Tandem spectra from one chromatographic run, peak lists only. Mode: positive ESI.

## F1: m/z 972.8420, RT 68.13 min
++++ (> 50 %): 972.8296
+++ (20–50 %): 954.2764	574.6342
++ (5–20 %): 955.0210	955.9305	716.6855	744.5173	940.4712	913.1345	648.6040	717.6248	700.6512	926.9183	537.5852	913.8940	555.6451	464.4416	690.3877

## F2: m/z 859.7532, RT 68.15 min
++++ (> 50 %): 184.0730
+++ (20–50 %): 185.0767
++ (5–20 %): 186.0773
+ (≤ 5 %): 187.0811	124.9998	104.1070

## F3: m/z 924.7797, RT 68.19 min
++++ (> 50 %): 641.6087	865.6768	907.5446
+++ (20–50 %): 669.5737	615.6465	464.5366	646.6276	667.5885	905.8331	906.7823	671.6662	643.7775	601.5825	864.5780	643.1304	595.7612	621.9525	599.6660

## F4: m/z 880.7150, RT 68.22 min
++++ (> 50 %): 821.6465	183.9968
+++ (20–50 %): 820.6995
++ (5–20 %): 837.6251	697.6912
+ (≤ 5 %): 535.5755	739.7491	822.5120	820.0012	614.5367	675.6449	862.7727	717.6772	863.9490	594.6168

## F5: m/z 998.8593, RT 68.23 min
++++ (> 50 %): 537.5673
+++ (20–50 %): 555.5817	313.2483
++ (5–20 %): 427.3320	981.3800	739.6853	963.8718	563.5494	962.6260	401.2581	938.5038
+ (≤ 5 %): 980.0028	982.2587	989.6824	539.3374	969.7689	421.3817	581.7349

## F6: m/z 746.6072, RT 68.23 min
++++ (> 50 %): 184.0412
++ (5–20 %): 605.7003	185.0297
+ (≤ 5 %): 728.7355	729.5729	687.2336	704.5105	546.5753	491.3623	574.6170	548.5825	719.0383	463.4691	565.7573

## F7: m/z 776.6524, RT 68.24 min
++++ (> 50 %): 184.0843
+++ (20–50 %): 522.3917	758.6984	632.7212
++ (5–20 %): 547.6104	604.8097	494.5417	477.5445	520.3783	519.5546	576.7704	767.6725	550.8063	548.7054	279.3092	606.4009	760.3910	493.5009

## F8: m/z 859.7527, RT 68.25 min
++++ (> 50 %): 184.0731
+++ (20–50 %): 185.0768
++ (5–20 %): 186.0776
+ (≤ 5 %): 124.9999	187.0808

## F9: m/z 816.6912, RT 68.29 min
++++ (> 50 %): 184.0366
+++ (20–50 %): 757.6990
++ (5–20 %): 800.0873	798.8960	534.7593
+ (≤ 5 %): 578.5964	628.2524	505.3912	565.4221	605.5972	577.4971	694.0186	504.3417	686.6509	781.0347	579.3839	704.9458	185.1085

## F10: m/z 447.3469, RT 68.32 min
++++ (> 50 %): 289.1535	141.1169
+++ (20–50 %): 307.2216
++ (5–20 %): 99.1000	288.3539	429.2872
+ (≤ 5 %): 430.3228	149.0838	387.2647	403.3472	431.2405	389.1290	361.0807	211.2320

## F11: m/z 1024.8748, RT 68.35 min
++++ (> 50 %): 563.6476
+++ (20–50 %): 581.6250	989.9370
++ (5–20 %): 339.3600	1006.9972	427.3957	1006.1884	313.2617	965.7501	388.0868	1007.9491	765.7063	742.5634	964.7899
+ (≤ 5 %): 390.0587	937.3247	564.3610	979.3611

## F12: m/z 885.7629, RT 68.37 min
++++ (> 50 %): 184.0525	868.8005	567.6765	630.5864	827.1088	566.7612	869.6553	631.5579
+++ (20–50 %): 745.9597	505.3634	603.5853	539.6809	867.8326	215.1119	848.1859	657.5900	546.3755	684.8495

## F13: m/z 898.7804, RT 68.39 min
++++ (> 50 %): 184.0080	551.4810	467.4605
+++ (20–50 %): 465.4652	722.7045	881.7632	492.5650
++ (5–20 %): 520.5007	880.6274	839.6979	483.4889	711.7256	721.7279	627.7108	597.6229	740.7115	437.4207	438.4845

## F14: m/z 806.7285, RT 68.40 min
++++ (> 50 %): 184.0730
+++ (20–50 %): 185.0768
++ (5–20 %): 535.4719	507.4402	186.0775	521.4557	547.4713
+ (≤ 5 %): 561.4865	109.1013	95.0857	575.5032	589.5185	121.1013	123.1168	237.2214	509.4559	135.1165	124.9995

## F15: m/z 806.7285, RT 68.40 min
++++ (> 50 %): 535.4919	507.4726
+++ (20–50 %): 521.5594	575.5952	789.7323	561.4478	547.5266	788.9382	183.9792	589.6331
++ (5–20 %): 509.5521	603.5668	563.5425	747.5774	533.4736	549.5991	522.6246	550.5919

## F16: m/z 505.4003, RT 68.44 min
++++ (> 50 %): 446.3699	253.0076	487.4060
+++ (20–50 %): 488.3855	484.1710	497.3067
++ (5–20 %): 230.2789	449.6501	436.2119	249.0112	320.9675	247.2703	496.2131	445.2126	111.0692

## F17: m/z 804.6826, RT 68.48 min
++++ (> 50 %): 184.0857
+++ (20–50 %): 524.3928	761.3994	539.3610
++ (5–20 %): 772.0054	788.0275	522.2789	798.9619	746.9551	774.6292	581.8554	786.7758	649.7849	557.3900	760.4379	292.2520	665.7012	681.7596

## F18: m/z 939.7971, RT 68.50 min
++++ (> 50 %): 921.8658	921.1986	637.5229	683.6595
+++ (20–50 %): 710.6801	660.5177	655.5500	657.5883	848.5435	894.1329	633.8270	898.6969	574.5949	601.7150	854.8198	575.7042	400.1349	631.8401

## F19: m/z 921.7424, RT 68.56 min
++++ (> 50 %): 904.7642
+++ (20–50 %): 602.6161	576.5171	862.7758	600.5345	575.5289
++ (5–20 %): 622.5188	601.7077	599.6271	621.5226	904.1025	650.4889	624.5803	738.6401	886.8049	574.5551	626.5048	573.6318

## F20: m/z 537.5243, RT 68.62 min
++++ (> 50 %): 225.1765	463.5271	425.3459	127.1328	519.3253	235.1710
+++ (20–50 %): 133.0678	123.0554	361.4024	196.9980	212.2043	198.1402	253.2085	481.2038	505.3361	184.1259	165.1124	182.9703

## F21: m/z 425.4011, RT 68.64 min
++++ (> 50 %): 281.2389	425.4055
+++ (20–50 %): 141.1367	127.1429	225.2607
++ (5–20 %): 263.3101	169.1364	185.1829	183.1110	369.4409	151.1640	137.1174	197.2037
+ (≤ 5 %): 207.2168	123.1010	407.1743	237.1363	151.8775

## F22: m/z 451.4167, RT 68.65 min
++++ (> 50 %): 307.2744	289.3215
+++ (20–50 %): 135.1228
++ (5–20 %): 433.4260	95.1162	137.1505	121.1397	109.0866	163.1237	205.2051	149.0483	123.1041	110.9915	207.2049	151.1784	177.1510	359.3239	313.3031

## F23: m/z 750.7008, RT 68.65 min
++++ (> 50 %): 184.0730
+++ (20–50 %): 185.0767
++ (5–20 %): 186.0774
+ (≤ 5 %): 387.2890	361.2749	154.1225	125.0001	400.9920	95.0858	364.2588

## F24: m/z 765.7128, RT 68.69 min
++++ (> 50 %): 667.4706
+++ (20–50 %): 327.1741	146.9814
++ (5–20 %): 184.0734	345.1828	619.6002	604.5387	185.0765	466.3969
+ (≤ 5 %): 641.5819	197.0807	95.0859	186.0773	501.2051	109.1011	121.1014	111.1164	278.2643

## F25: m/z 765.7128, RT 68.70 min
++++ (> 50 %): 641.6779	619.8240
+++ (20–50 %): 642.6064	707.3517	620.7082
++ (5–20 %): 747.9108	667.6393	467.4592	740.8834	643.7505	742.1895	309.1295	240.1194	583.7428	689.5037	748.8679	717.0468	294.3675

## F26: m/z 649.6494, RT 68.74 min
++++ (> 50 %): 375.4282	393.3672	297.2752
+++ (20–50 %): 239.2189	169.1151	337.3061	183.0688	211.2004	631.7324	225.1917	267.1813	253.3154	197.1420	281.2663	141.1451	155.0925
++ (5–20 %): 593.3588	127.1249

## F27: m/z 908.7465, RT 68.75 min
++++ (> 50 %): 283.2371
+++ (20–50 %): 887.5902	849.5491	865.7828	312.2240	603.6195	889.7045	850.7424	881.8188
++ (5–20 %): 754.5590	890.7783	789.0305	199.1167	819.3228	402.9759	872.9750	785.6340	625.4600

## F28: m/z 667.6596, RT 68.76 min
++++ (> 50 %): 649.6302	311.2892	312.2548
+++ (20–50 %): 585.5880	489.5482	571.6812	611.5411	517.5047	557.5601	650.6115	283.1648
++ (5–20 %): 339.3076	597.5788	463.4874	607.4439	543.5008	503.4111	625.7355

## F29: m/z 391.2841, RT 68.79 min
++++ (> 50 %): 373.2488	347.2110	348.2633	195.2510	279.1706	227.0853
+++ (20–50 %): 325.4032	123.0483	266.9159	357.1995	373.9483

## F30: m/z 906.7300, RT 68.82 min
++++ (> 50 %): 847.4808	283.2100
+++ (20–50 %): 783.7108	311.3636	848.4838	668.5284	443.2136	887.8834	561.4342
++ (5–20 %): 493.5579	402.3605	723.7478	636.6309	703.7960	184.0547	538.5758	608.7173	889.1689

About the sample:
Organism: Homo sapiens
Instrument: LTQ Orbitrap Velos
Preparation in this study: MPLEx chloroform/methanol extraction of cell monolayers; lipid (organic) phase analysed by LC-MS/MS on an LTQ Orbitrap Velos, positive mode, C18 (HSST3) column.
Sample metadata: strain: Calu-3; time: 36 h; method: lipidomics LC-MS/MS, positive mode, C18 column, LTQ Orbitrap Velos; extract: MPLEx chloroform/methanol, organic phase (lipids); treatment: mock infection; material: cultured lung cells, lipid extract
Data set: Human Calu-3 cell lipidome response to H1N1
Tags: omics, lipidomics, H7N9
